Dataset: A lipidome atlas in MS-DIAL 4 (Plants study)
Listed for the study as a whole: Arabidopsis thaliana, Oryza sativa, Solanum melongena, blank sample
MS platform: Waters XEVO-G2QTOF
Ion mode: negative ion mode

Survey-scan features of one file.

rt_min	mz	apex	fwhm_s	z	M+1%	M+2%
6.19	150.067	3.7e2	6	-	-	-
6.19	106.042	3.5e2	11	-	-	-
6.21	148.054	3.0e2	8	-	-	-
6.22	853.641	6.0e2	4	-	-	-
6.22	874.671	4.1e2	4	-	-	-
6.22	653.521	3.0e2	6	-	-	-
6.22	142.878	2.8e2	10	-	-	-
6.22	137.008	2.4e2	9	-	-	-
6.22	110.033	2.4e2	6	-	-	-
6.23	911.628	6.2e2	5	-	-	-
6.23	822.631	4.9e2	4	-	-	-
6.23	859.897	4.5e2	3	-	-	-
6.23	611.502	3.6e2	5	-	-	-
6.23	974.640	3.4e2	4	-	-	-
6.24	912.646	6.0e2	5	-	-	-
6.24	541.468	5.8e2	3	-	-	-
6.24	838.621	5.0e2	4	1	41	-
6.24	792.677	4.4e2	5	-	-	-
6.24	897.682	4.0e2	3	-	-	-
6.24	871.643	3.4e2	4	-	-	-
6.24	902.676	3.1e2	3	-	-	-
6.25	672.469	4.5e2	3	-	-	-
6.25	741.634	3.5e2	6	-	-	-
6.26	708.648	4.5e2	5	-	-	-
6.26	973.642	4.4e2	3	-	-	-
6.26	136.051	3.9e2	7	-	-	-
6.27	124.051	6.4e2	3	-	-	-
6.27	780.673	3.9e2	5	-	-	-
6.27	691.458	4.3e2	3	-	-	-
6.27	200.864	3.1e2	8	-	-	-
6.27	797.673	3.0e2	4	-	-	-
6.27	137.037	2.7e2	12	-	-	-
6.28	874.688	3.6e2	3	-	-	-
6.28	983.761	3.0e2	4	-	-	-
6.28	245.951	2.7e2	11	-	-	-
6.29	996.700	4.9e2	4	-	-	-
6.29	899.733	3.8e2	2	-	-	-
6.29	938.713	3.6e2	3	-	-	-
6.29	982.770	3.2e2	3	-	-	-
6.30	959.721	6.5e2	4	-	-	-
6.30	887.689	5.9e2	6	-	-	-
6.30	695.470	3.9e2	10	-	-	-
6.30	903.660	2.6e2	4	-	-	-
6.31	594.549	6.6e2	3	-	-	-
6.31	219.848	6.4e2	5	-	-	-
6.31	629.510	6.3e2	2	-	-	-
6.31	116.927	4.0e2	5	-	-	-
6.31	580.459	3.9e2	3	-	-	-
6.31	997.715	3.7e2	3	-	-	-
6.31	603.497	2.9e2	3	-	-	-
6.31	195.811	2.7e2	2	-	-	-
6.32	791.488	5.1e2	3	-	-	-
6.32	875.658	4.8e2	6	-	-	-
6.32	187.943	4.0e2	13	-	-	-
6.32	970.758	3.9e2	6	1	91	42
6.32	955.523	3.4e2	3	-	-	-
6.32	177.905	2.5e2	3	-	-	-
6.32	102.932	3.7e2	3	-	-	-
6.32	200.859	3.1e2	10	-	-	-
6.32	182.838	2.7e2	5	-	-	-
6.33	257.823	5.7e2	3	-	-	-
6.33	828.650	5.6e2	3	-	-	-
6.33	137.011	4.4e2	3	-	-	-
6.33	142.882	4.3e2	2	-	-	-
6.34	255.822	5.9e2	5	-	-	-
6.34	557.495	3.4e2	6	-	-	-
6.34	146.969	2.6e2	4	-	-	-
6.35	187.940	5.6e2	10	-	-	-
6.35	616.295	5.3e2	3	-	-	-
6.35	257.817	3.6e2	3	-	-	-
6.35	221.846	3.5e2	8	-	-	-
6.36	861.680	3.7e2	6	1	70	-
6.36	599.385	3.7e2	7	-	-	-
6.36	519.441	2.4e2	4	-	-	-
6.37	600.499	5.3e2	4	1	48	-
6.37	159.978	5.0e2	10	-	-	-
6.37	695.456	4.9e2	4	-	-	-
6.37	986.752	3.6e2	2	-	-	-
6.37	694.451	3.5e2	7	-	-	-
6.37	1343.979	2.5e2	3	-	-	-
6.37	589.519	2.3e2	5	-	-	-
6.38	692.451	2.5e2	3	-	-	-
6.39	903.911	6.7e2	3	1	73	-
6.39	219.845	5.3e2	5	-	-	-
6.39	1048.714	3.6e2	5	1	46	-
6.40	199.806	5.0e2	5	-	-	-
6.40	1047.730	4.8e2	4	-	-	-
6.40	137.032	2.7e2	3	-	-	-
6.40	586.493	5.3e2	5	-	-	-
6.40	559.472	3.4e2	3	-	-	-
6.40	193.856	2.6e2	5	-	-	-
6.40	320.718	2.5e2	5	-	-	-
6.41	669.448	4.6e2	10	-	-	-
6.41	746.656	3.3e2	4	-	-	-
6.41	912.696	2.4e2	4	-	-	-
6.42	929.731	3.1e2	3	-	-	-
6.43	101.934	5.1e2	10	-	-	-
6.43	257.818	4.7e2	5	-	-	-
6.43	764.603	4.4e2	3	-	-	-
6.44	911.696	4.4e2	4	-	-	-
